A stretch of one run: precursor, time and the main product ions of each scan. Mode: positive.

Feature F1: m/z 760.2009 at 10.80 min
mz,intensity
223.0639,28
225.0433,26
227.0210,9
281.0505,26
282.0527,7
285.0089,24
297.0799,10
299.0602,76
300.0630,8
301.0598,14
303.0193,8
341.0165,10
355.0694,100
356.0707,36
357.0665,18
359.0287,26
360.0295,7
371.1003,12
372.0992,7
373.0885,10
429.0819,19
430.0878,8

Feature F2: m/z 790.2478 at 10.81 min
mz,intensity
223.0604,12
225.0441,11
237.0790,61
238.0781,21
281.0551,15
285.0093,20
286.0099,9
297.0838,7
299.0610,46
300.0627,8
341.0154,17
355.0705,100
356.0695,34
357.0677,11
359.0274,54
360.0272,16
361.0288,7
371.0981,10
415.0402,8
416.0359,7
429.0880,26
430.0826,8

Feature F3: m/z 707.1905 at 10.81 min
mz,intensity
224.0587,26
225.0409,17
226.0477,23
287.0115,18
299.0712,24
300.0643,31
301.0589,45
302.0720,24
343.0099,18
345.0099,18
355.0696,36
356.0718,65
357.0676,71
358.0680,63
359.0682,47
361.0251,21
362.0234,25
363.0211,36
375.0819,26
432.0954,16
705.1865,100
707.1924,94

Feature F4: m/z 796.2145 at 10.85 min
mz,intensity
237.0803,54
238.0811,28
239.0778,39
281.0500,16
285.0096,19
299.0597,51
300.0606,22
301.0595,38
343.0150,22
355.0692,84
356.0706,75
357.0683,100
358.0674,24
359.0266,32
359.0643,28
360.0279,39
361.0256,54
362.0268,17
430.0920,18
431.0904,19
432.0891,18
796.2032,56

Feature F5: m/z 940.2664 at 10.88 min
mz,intensity
237.0804,34
239.1016,10
240.0993,8
268.9737,8
285.0139,11
299.0604,39
300.0875,8
301.0366,10
355.0697,100
356.0682,32
357.0730,12
359.0360,12
369.0709,8
369.1136,12
373.0810,15
410.9958,8
415.0400,26
417.0484,11
429.0897,44
430.0869,22
781.5566,14
937.0138,11

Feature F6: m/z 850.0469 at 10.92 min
mz,intensity
295.1042,4
299.0567,6
355.0689,30
356.0707,22
357.0697,12
371.1032,17
372.1011,16
373.0916,13
374.0827,4
415.0487,4
417.0398,6
429.0830,10
430.0864,8
431.0850,5
445.1157,5
563.0705,7
610.9808,5
807.9985,100
808.9960,26
810.0162,7
815.3691,4
850.0526,4

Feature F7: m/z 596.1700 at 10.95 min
mz,intensity
221.0872,30
223.0602,13
225.0464,14
239.0920,71
241.0887,14
266.9961,28
281.0414,20
283.0364,11
285.0159,52
299.0660,21
300.0554,17
310.3200,12
344.9747,20
355.0698,100
356.0724,41
357.0673,17
358.0659,11
400.9831,14
402.9821,13
418.9952,28
419.9997,24
422.1566,12

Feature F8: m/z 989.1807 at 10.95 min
mz,intensity
343.0213,2
355.0812,3
437.1133,3
541.1130,2
541.1516,2
542.1133,3
543.1149,3
709.0039,2
929.2204,96
930.2255,100
931.2252,70
932.2222,37
933.2166,21
934.2338,11
935.2130,3

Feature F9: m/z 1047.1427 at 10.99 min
mz,intensity
218.1201,8
299.0671,10
355.0634,6
422.9963,5
432.0903,6
448.0232,5
489.6969,4
507.1275,4
728.9960,5
735.1320,5
736.8560,4
814.5355,4
929.2243,73
930.2292,100
931.2231,65
931.3501,4
932.2159,67
933.2211,22
933.5856,4
961.1818,6
970.9430,4
1044.9292,4

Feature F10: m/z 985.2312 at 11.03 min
mz,intensity
223.0619,14
239.0896,15
285.0097,21
355.0704,37
359.0281,17
371.1112,30
400.9794,33
417.0266,13
475.0023,39
477.0050,22
489.0577,31
490.0814,15
491.0492,15
491.1270,16
549.0135,21
550.0180,17
563.0760,33
564.0705,21
565.0667,13
929.2289,100
930.2285,38
931.2289,17

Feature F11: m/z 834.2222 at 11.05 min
mz,intensity
224.0681,22
225.0464,14
239.0943,21
267.0050,12
281.0498,30
285.0076,11
297.0865,11
299.0594,39
325.0009,14
325.9935,12
341.0191,25
355.0703,100
356.0650,14
356.1022,13
357.0611,19
359.0252,49
361.0298,12
371.1040,23
430.0871,16
487.0066,13
550.0495,14
808.0113,43

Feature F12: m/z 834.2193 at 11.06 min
mz,intensity
223.0603,23
225.0431,41
240.9450,16
281.0499,25
285.0110,30
299.0623,92
341.0295,25
342.0185,27
355.0716,100
356.0680,74
357.0826,19
359.0260,51
360.0337,15
371.1042,35
373.0762,17
429.1249,15
431.0844,16
452.2573,13
491.0580,13
508.3903,15
775.4072,15
807.9913,17

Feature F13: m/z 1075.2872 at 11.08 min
mz,intensity
223.0614,17
225.0457,11
281.0474,11
297.0817,13
299.0609,37
300.0647,8
302.0642,7
303.0257,7
355.0701,100
356.0725,36
357.0692,17
359.0287,31
360.0253,9
371.1003,33
372.1030,22
373.0842,13
429.0885,52
430.0905,26
431.0870,13
445.1159,16
446.1176,7
503.1027,9

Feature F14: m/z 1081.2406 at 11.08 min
mz,intensity
223.0643,33
224.0645,17
299.0634,18
300.0609,30
355.0638,31
356.0728,40
357.0626,31
358.0715,54
359.0364,14
360.0711,14
371.0989,16
372.1059,15
375.0768,25
377.0772,13
429.0909,15
430.0899,20
431.0846,38
432.0772,23
825.0307,13
863.2466,14
1079.2493,65
1081.2443,100

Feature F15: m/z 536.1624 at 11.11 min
mz,intensity
232.9047,15
251.1070,10
256.0015,17
281.0513,28
281.2924,22
282.2813,100
285.0101,18
299.0633,64
301.0781,17
327.1519,16
344.9928,16
345.9787,11
353.8317,7
357.0707,13
364.1761,10
385.1823,11
388.9322,12
411.1726,10
415.0446,6
453.9467,11
457.4861,9
493.9742,13

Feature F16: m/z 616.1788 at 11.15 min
mz,intensity
239.0955,45
240.0942,31
241.0930,33
242.0929,19
268.9956,26
285.0097,31
286.0099,27
287.0069,58
288.0080,27
299.0620,34
300.0623,33
301.0596,66
302.0596,31
355.0724,34
356.0716,52
357.0678,100
358.0689,85
359.0674,46
403.9833,20
404.9791,22
420.9951,28
421.9962,33

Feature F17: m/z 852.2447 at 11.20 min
mz,intensity
223.0655,21
239.0978,12
281.0453,14
285.0039,12
286.0142,9
300.0665,18
303.0248,12
341.0268,9
342.0189,9
343.0184,16
355.0676,59
356.0603,19
357.0686,35
359.0302,19
372.0938,12
373.0844,13
549.0490,9
647.0587,10
795.0649,10
808.0085,100
808.1393,10
809.0125,15

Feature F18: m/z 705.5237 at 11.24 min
mz,intensity
238.0850,10
240.0914,9
271.9844,9
286.0109,13
299.0683,22
334.2448,12
355.0928,10
356.0702,15
357.0799,16
410.1725,9
429.0956,9
431.1013,10
449.2049,10
449.2864,19
495.4360,12
505.3505,18
577.5102,11
579.9855,9
647.2913,9
685.0015,11
702.4614,9
705.5237,100

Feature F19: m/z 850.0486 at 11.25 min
mz,intensity
221.0776,8
223.0603,11
241.0934,6
291.2156,6
299.0576,7
355.0741,22
356.0731,13
357.0761,7
359.0323,6
371.1016,26
372.0982,16
429.0911,12
445.1319,9
447.0909,5
468.9807,7
503.1018,6
550.1891,9
726.1528,7
794.9605,6
808.0046,100
808.9988,17
847.5621,6

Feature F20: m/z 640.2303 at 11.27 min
mz,intensity
223.0624,5
225.0481,6
225.0929,2
237.0785,100
238.0819,21
239.0773,12
259.0560,3
284.8650,4
285.0181,4
299.0667,8
311.0950,13
312.1061,3
341.3206,3
357.0635,3
372.2623,3
429.7751,4
450.3219,3
504.2133,3
618.4017,3
637.5385,3
638.0292,3
638.3405,4

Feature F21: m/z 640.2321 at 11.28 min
mz,intensity
207.0597,3
223.0662,7
237.0788,100
238.0782,26
239.0810,11
239.9653,3
285.0092,4
299.0670,6
300.0598,3
307.3130,4
313.1025,3
320.9490,5
339.2923,5
357.0136,4
387.1036,5
401.0057,3
425.1421,3
429.2429,4
516.0150,5
637.3935,4
637.4280,4
638.5490,4

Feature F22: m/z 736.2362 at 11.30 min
mz,intensity
207.0646,3
223.0651,6
225.0650,5
226.0567,3
227.0400,3
237.0795,100
238.0787,60
239.0771,57
239.1178,3
240.0787,25
241.0719,7
242.0754,2
288.1136,2
301.0659,3
311.0978,8
312.1068,3
313.1039,4
356.0656,2

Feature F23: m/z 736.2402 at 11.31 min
mz,intensity
223.0686,9
225.0624,3
227.1962,3
237.0792,100
238.0793,54
238.1309,3
239.0788,99
240.0782,25
241.0767,10
255.0932,3
285.0290,4
298.1275,4
299.0548,4
300.0588,3
301.0541,5
311.0912,4
312.0976,5
313.0998,3
314.1017,4
315.0941,13
342.0133,4
357.0692,3

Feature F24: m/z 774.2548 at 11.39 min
mz,intensity
223.0651,9
225.0405,11
266.9973,6
281.0496,15
285.0064,20
287.0049,5
297.0821,6
299.0625,40
300.0614,8
301.0597,4
341.0196,8
342.0217,4
355.0697,100
356.0724,35
357.0656,22
359.0290,30
360.0262,14
371.1013,11
372.1041,8
373.0830,11
429.0862,15
431.0946,5

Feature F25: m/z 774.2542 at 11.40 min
mz,intensity
223.0627,13
225.0412,9
266.9979,5
281.0503,10
285.0088,18
286.0074,6
299.0609,35
300.0637,8
301.0583,6
303.0191,4
341.0203,12
355.0697,100
356.0717,34
357.0679,20
359.0285,42
360.0302,11
361.0250,10
371.0997,13
373.0803,10
415.0356,5
429.0901,17
430.0878,5

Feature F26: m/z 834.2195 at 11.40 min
mz,intensity
223.0627,17
225.0439,7
266.9985,5
281.0505,12
282.0469,8
285.0084,14
297.0885,9
299.0601,25
300.0598,11
341.0180,11
355.0717,100
356.0704,20
357.0737,15
359.0300,12
360.0353,5
371.1013,10
372.1022,9
429.1060,10
430.0849,6
431.0839,9
779.2071,18
780.2128,5

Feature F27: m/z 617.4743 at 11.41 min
mz,intensity
240.0905,6
253.2257,4
270.9683,8
279.1947,4
283.0324,4
285.0035,4
286.0003,6
287.0089,9
302.0609,9
307.2256,14
357.0680,6
358.0782,9
359.1761,6
360.0703,5
389.2143,7
422.8344,8
559.5168,100
560.5199,40
561.5107,6
569.1796,4
576.4325,4
615.1427,9

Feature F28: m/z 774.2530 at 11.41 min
mz,intensity
223.0640,13
225.0432,11
266.9991,5
281.0506,10
285.0093,26
297.0844,5
299.0610,44
300.0633,9
301.0590,6
303.0194,5
341.0167,13
355.0702,100
356.0719,31
357.0673,22
359.0274,40
360.0310,10
361.0256,8
371.0998,16
372.1017,5
373.0837,9
429.0913,23
430.0892,9

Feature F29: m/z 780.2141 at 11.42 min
mz,intensity
225.0423,19
241.0931,14
281.0475,23
283.0512,13
285.0119,30
286.0089,17
287.0078,27
299.0631,50
300.0595,18
301.0628,45
342.0244,14
355.0723,56
356.0722,42
357.0709,100
358.0668,42
359.0295,44
360.0274,22
361.0247,39
371.1031,12
373.0987,19
694.0024,17
780.2106,27

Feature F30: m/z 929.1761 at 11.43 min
mz,intensity
225.0432,3
299.0663,4
313.0919,2
355.0787,3
359.0317,4
360.0277,2
373.1122,3
430.0924,2
869.2231,100
869.3925,2
870.2219,74
871.2229,78
872.2208,56
873.2197,19
874.2120,3

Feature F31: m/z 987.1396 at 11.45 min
mz,intensity
239.0966,9
285.0150,5
299.0574,9
300.0537,9
355.0804,7
359.0363,8
359.1449,6
361.0417,6
419.0037,5
431.0796,5
433.0543,5
476.9895,5
490.0545,5
491.0530,9
869.2213,100
869.5787,5
870.2195,71
871.2191,58
872.2230,36
873.2330,17
874.2193,6
930.2372,12

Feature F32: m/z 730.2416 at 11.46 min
mz,intensity
221.0819,11
223.0612,10
237.0777,100
238.0826,21
297.0758,12
302.2043,11
311.1060,17
311.2995,12
327.0868,11
339.3228,11
354.9114,17
401.2095,11
455.0193,15
481.2415,9
554.9949,10
613.4493,9
616.4982,21
622.0271,13
648.5339,12
685.4330,13
686.4262,15
686.5005,11

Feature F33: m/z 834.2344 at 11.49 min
mz,intensity
223.0644,24
225.0414,14
239.0940,28
281.0495,39
285.0096,41
295.1062,12
297.0830,12
299.0632,65
300.0608,22
303.0145,12
341.0152,15
342.0148,16
355.0703,100
356.0686,68
357.0666,15
359.0256,27
360.0317,12
373.0814,17
374.0869,12
415.0331,25
416.0363,16
779.2200,12

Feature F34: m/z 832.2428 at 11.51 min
mz,intensity
223.0684,6
225.0398,16
226.0477,7
239.0958,27
240.0966,6
281.0518,20
282.0501,5
285.0114,8
299.0638,44
300.0624,16
341.0144,9
342.0242,5
344.9805,6
355.0707,100
356.0709,32
357.0632,17
359.0292,19
361.0296,6
373.0792,8
415.0368,18
429.0934,10
503.1017,9

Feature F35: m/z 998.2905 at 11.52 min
mz,intensity
226.0420,15
266.9942,10
268.9850,11
281.0522,16
285.0126,13
299.0687,19
300.0638,18
341.0232,10
342.0163,11
355.0704,100
356.0678,63
357.0715,32
359.0325,25
360.0268,15
361.0315,11
371.0981,38
372.0942,16
373.1015,15
374.0929,12
429.0880,39
430.0851,17
994.1863,14

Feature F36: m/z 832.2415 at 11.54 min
mz,intensity
221.0847,8
225.0437,19
239.0955,32
240.0960,9
281.0505,15
282.0489,8
285.0070,13
295.1033,5
299.0615,48
300.0629,18
341.0193,11
355.0694,100
356.0703,35
357.0692,19
359.0295,22
360.0309,12
373.0783,12
415.0381,20
416.0397,8
417.0360,8
429.0879,15
489.0551,6

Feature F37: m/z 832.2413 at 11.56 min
mz,intensity
221.0831,19
225.0436,12
239.0961,35
267.0033,7
281.0494,13
285.0103,10
299.0616,53
300.0655,21
301.0546,10
341.0196,15
355.0702,100
356.0691,39
357.0665,25
359.0284,37
360.0328,14
373.0813,7
400.9846,12
415.0382,31
416.0361,12
417.0403,8
418.9907,13
429.0908,17

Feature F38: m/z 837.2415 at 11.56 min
mz,intensity
222.0866,24
225.0415,50
239.0952,37
240.1002,26
241.0970,43
281.0505,50
299.0610,96
300.0618,34
301.0600,46
341.0172,21
342.0219,22
355.0713,98
356.0698,84
357.0688,100
359.0287,33
361.0286,26
373.0772,30
416.0381,36
417.0315,22
418.0346,26
430.0851,24
431.0851,24

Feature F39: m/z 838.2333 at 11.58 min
mz,intensity
221.0835,28
226.0412,21
239.0928,44
240.0926,20
241.0884,13
281.0495,23
283.0457,19
285.0129,17
295.1055,13
299.0609,39
300.0619,29
301.0602,28
341.0204,18
355.0692,48
356.0722,41
357.0669,100
358.0722,34
359.0310,17
360.0253,18
360.0681,12
415.0338,34
431.0865,22

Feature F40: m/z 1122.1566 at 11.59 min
mz,intensity
297.0759,6
445.1051,5
492.0984,5
497.9138,6
511.3178,6
671.8531,6
746.9907,5
788.9525,4
931.1860,6
1003.2428,100
1004.0381,7
1004.2394,54
1004.4190,4
1005.2460,55
1006.2328,49
1006.7946,7
1007.2393,25
1008.2429,13
1045.9843,7
1060.0718,8
1085.9769,6
1101.2025,4

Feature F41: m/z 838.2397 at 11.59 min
mz,intensity
221.0865,19
222.0882,22
225.0470,38
239.0946,57
240.0947,20
241.0896,32
281.0524,33
283.0505,23
286.0139,19
287.0051,22
299.0601,56
300.0653,23
301.0605,45
355.0670,100
356.0718,82
357.0686,86
358.0651,38
359.0619,20
360.0305,31
361.0237,22
416.0345,23
417.0323,31

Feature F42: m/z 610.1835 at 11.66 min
mz,intensity
221.0903,13
225.0436,10
239.0940,50
266.9999,27
268.0059,12
268.9785,16
281.0497,20
285.0085,75
299.0616,51
300.0573,15
301.0569,9
303.0208,23
326.9597,15
344.9767,9
355.0696,100
356.0688,50
374.0886,9
400.9764,12
402.9925,12
415.0339,18
418.9991,14
419.9954,12

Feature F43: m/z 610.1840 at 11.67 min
mz,intensity
221.0834,35
225.0439,9
239.0958,40
240.0965,10
267.0003,11
281.0482,11
283.0269,11
285.0098,76
286.0085,12
287.0095,9
299.0600,37
300.0580,13
301.0609,10
303.0265,17
326.9666,12
355.0690,100
356.0703,32
357.0707,26
401.9839,11
415.0311,12
417.0286,9
418.9987,13

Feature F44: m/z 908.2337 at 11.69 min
mz,intensity
223.0567,13
224.0668,25
279.2292,14
281.0505,25
299.0573,21
301.0755,13
341.0249,12
355.0688,100
356.0691,27
357.0622,11
359.0401,17
371.0977,31
374.0769,14
415.0319,22
427.1073,13
429.0852,16
430.0865,19
455.1264,15
799.5375,16
812.2425,13
849.5866,13
866.0020,16

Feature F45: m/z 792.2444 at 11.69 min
mz,intensity
237.0805,100
238.0868,14
267.1208,16
283.0404,16
328.9325,14
343.0109,11
355.0749,24
356.0679,26
416.0777,12
430.0939,12
463.9921,11
478.9613,12
486.6621,11
596.9361,10
603.5017,11
675.0098,12
687.1250,17
721.0033,14
728.4727,15
733.6600,14
751.6530,8
790.5988,13

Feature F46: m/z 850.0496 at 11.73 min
mz,intensity
236.9779,18
282.0612,14
299.0576,22
345.9838,12
355.0785,33
358.1400,13
359.0287,32
367.1298,15
371.0644,25
403.2151,17
429.0851,27
432.9704,15
499.0576,17
531.2091,13
569.4189,15
592.4865,15
695.9862,12
719.8291,17
773.0505,17
773.6275,13
808.0135,100
809.0052,35

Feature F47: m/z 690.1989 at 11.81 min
mz,intensity
225.0434,23
227.0411,18
239.0963,31
240.0966,18
241.0910,23
301.0592,19
341.0194,18
342.0171,23
343.0151,41
344.0181,25
355.0712,20
356.0707,28
357.0692,47
358.0683,26
359.0303,50
360.0298,53
361.0266,100
362.0260,57
363.0238,24
431.0875,29
432.0885,23
433.0891,16

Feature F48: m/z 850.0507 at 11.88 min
mz,intensity
268.0083,13
282.8393,11
285.0904,11
300.0585,8
303.9439,16
314.7788,12
355.0826,24
375.0138,14
431.0802,12
501.2068,11
547.0262,11
547.1506,11
560.1409,10
604.9505,15
629.0109,14
664.9990,8
714.9656,8
734.0181,8
791.0195,11
808.0024,100
809.0025,23
821.5417,13

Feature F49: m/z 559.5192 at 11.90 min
mz,intensity
175.0186,18
189.1635,17
234.0194,14
256.1345,19
267.1757,7
289.0092,11
299.0570,10
308.2975,16
331.1830,10
351.2783,7
355.0683,19
435.7138,16
468.3912,14
517.9786,17
556.5791,11
559.5140,100

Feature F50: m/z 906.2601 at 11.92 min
mz,intensity
225.0427,13
239.0943,78
240.0919,14
281.0479,14
283.0450,14
285.0122,17
295.1019,18
299.0617,48
300.0577,19
341.0198,25
355.0682,100
356.0707,45
359.0274,81
400.9894,14
415.0353,21
416.0362,16
418.9896,14
429.0859,94
430.0880,41
431.0759,20
474.9988,17
489.0584,16

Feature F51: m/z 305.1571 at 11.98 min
mz,intensity
173.0784,7
177.8770,6
215.9313,5
246.1468,6
287.2151,8
290.0319,7
305.1589,100

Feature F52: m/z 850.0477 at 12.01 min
mz,intensity
251.0253,9
285.0080,15
345.2345,10
355.0703,23
357.0682,8
389.9830,8
405.1831,9
430.0788,13
431.0438,8
520.9800,11
540.3190,12
560.5271,14
626.2900,8
698.4391,10
725.1208,14
756.0490,9
792.3631,8
793.0138,11
793.1266,8
807.9928,100
809.0118,13
817.2693,9

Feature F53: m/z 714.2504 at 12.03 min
mz,intensity
205.0637,3
221.0806,3
223.0624,8
225.0192,3
225.0630,3
237.0780,100
238.0809,24
239.0790,13
295.0580,3
311.0963,12
311.1936,3
313.1094,3
327.8033,3
336.9899,3
337.2047,3
341.0185,3
383.9142,3
419.1399,3
481.3033,3
573.8928,3
615.5419,3
653.0040,3

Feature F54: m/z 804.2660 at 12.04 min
mz,intensity
237.0790,100
238.0790,16
239.0734,12
311.1018,8
313.0887,2
355.0720,2
359.0291,3

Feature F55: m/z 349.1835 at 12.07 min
mz,intensity
185.8952,4
213.0151,4
217.0963,3
218.0000,4
233.1256,5
265.0977,3
270.2677,3
289.1241,3
292.1528,4
310.3499,4
334.1672,4
347.1619,11
349.1829,100

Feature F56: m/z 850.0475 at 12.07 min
mz,intensity
218.9176,4
224.1165,11
257.0824,5
269.9926,7
274.8777,4
281.0515,4
332.9728,9
348.9634,4
395.9263,6
428.9141,5
444.9983,4
473.8438,5
478.3555,4
504.8627,6
548.8734,6
586.0380,4
633.7038,5
655.2269,5
683.0529,4
807.9991,100
809.0100,18
817.5300,5

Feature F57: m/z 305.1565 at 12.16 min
mz,intensity
191.1226,13
209.1330,7
212.2313,7
219.1624,7
222.8669,8
228.8742,4
230.1720,9
231.1618,10
239.1292,8
243.8832,7
246.1568,7
250.1407,8
256.8701,7
258.9107,8
259.1174,8
262.1091,7
288.1561,4
290.1758,8
303.2376,16
305.1566,100

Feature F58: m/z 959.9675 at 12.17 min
mz,intensity
226.9521,13
241.8999,19
257.8490,12
308.8957,10
384.9345,10
438.2139,11
494.1390,11
501.6953,9
548.7592,10
584.8152,14
601.6688,10
679.0657,11
686.7465,10
688.6586,10
714.0112,10
753.8043,12
849.5206,10
857.5104,16
871.7123,12
884.1440,12
919.9847,10
957.9934,100

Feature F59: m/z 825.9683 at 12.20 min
mz,intensity
308.9732,6
431.2703,4
489.0211,5
498.2076,6
543.3724,8
551.4929,5
577.7367,6
586.1746,4
610.8128,4
659.5623,5
663.0450,4
673.9049,8
697.9376,4
706.4471,5
725.5800,6
738.9694,7
748.2442,5
803.8864,7
822.0088,15
822.9865,6
824.0344,4
825.9681,100

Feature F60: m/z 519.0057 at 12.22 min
mz,intensity
268.9452,44
295.9374,31
299.0519,37
302.9689,35
317.9403,47
338.1445,58
348.9824,65
375.6548,33
395.4886,45
397.9389,37
424.4761,100
424.9877,58
433.4874,92
435.1934,38
435.4849,43
440.7543,34
442.4824,44
447.9076,32
480.6551,39
498.4912,32
498.9919,42
507.4950,69

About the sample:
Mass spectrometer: maXis
Run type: blank
Method: C18 reversed phase, ESI, maXis Q-TOF
Project: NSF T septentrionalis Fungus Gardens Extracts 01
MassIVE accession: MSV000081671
